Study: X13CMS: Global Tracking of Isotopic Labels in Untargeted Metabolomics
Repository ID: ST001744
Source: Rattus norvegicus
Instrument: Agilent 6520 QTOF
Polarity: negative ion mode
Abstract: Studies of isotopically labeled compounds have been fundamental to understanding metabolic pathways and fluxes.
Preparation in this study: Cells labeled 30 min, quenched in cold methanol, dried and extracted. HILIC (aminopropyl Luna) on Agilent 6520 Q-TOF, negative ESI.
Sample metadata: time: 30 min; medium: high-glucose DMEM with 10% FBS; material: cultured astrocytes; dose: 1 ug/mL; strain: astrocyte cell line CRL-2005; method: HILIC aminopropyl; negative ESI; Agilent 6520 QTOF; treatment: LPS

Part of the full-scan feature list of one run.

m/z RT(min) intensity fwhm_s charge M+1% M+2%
311.165 3.17 1.2e5 28 1 20 -
243.026 3.25 1.7e4 52 - - -
135.029 3.25 1.3e4 50 - - -
60.018 3.28 1.9e4 376 - - -
151.059 3.35 4.4e4 37 1 7 -
161.044 3.35 2.4e4 52 1 10 -
285.098 3.35 2.1e4 215 - - -
59.015 3.36 7.6e5 391 - - -
297.149 3.39 4.7e4 28 - - -
267.070 3.41 1.4e4 46 - - -
90.010 3.42 2.2e4 13 - - -
112.051 3.47 2.8e5 43 - - -
113.051 3.48 1.9e4 45 1 7 -
104.025 3.56 1.7e4 12 - - -
263.094 4.03 1.1e4 140 1 20 -
243.059 4.05 1.9e4 40 - - -
379.248 4.08 2.7e4 64 - - -
283.262 4.19 1.7e6 58 1 20 2
567.529 4.24 1.3e4 38 1 42 -
121.049 4.34 1.1e5 51 1 6 -
165.075 4.36 3.1e4 58 1 9 -
181.070 4.38 1.1e5 53 1 8 2
405.317 4.38 2.0e4 43 - - -
187.005 4.39 5.7e4 20 1 9 -
281.246 4.42 7.0e4 49 1 21 -
377.286 4.46 1.7e4 38 1 26 -
269.246 4.49 2.9e4 51 1 22 -
93.009 4.52 2.5e4 18 - - -
135.970 4.58 5.8e4 21 - - -
279.230 4.61 1.5e4 44 - - -
539.498 4.66 2.1e4 49 1 41 -
172.983 4.66 1.8e4 11 - - -
351.217 4.78 5.6e4 40 1 23 -
255.231 4.81 3.5e6 51 1 18 2
511.467 4.81 4.0e4 30 1 36 -
337.232 4.85 1.2e4 49 - - -
253.215 4.89 4.7e4 44 1 21 -
188.985 4.92 1.5e4 17 - - -
241.071 4.99 2.2e4 18 - - -
435.292 5.07 1.2e5 56 1 25 -
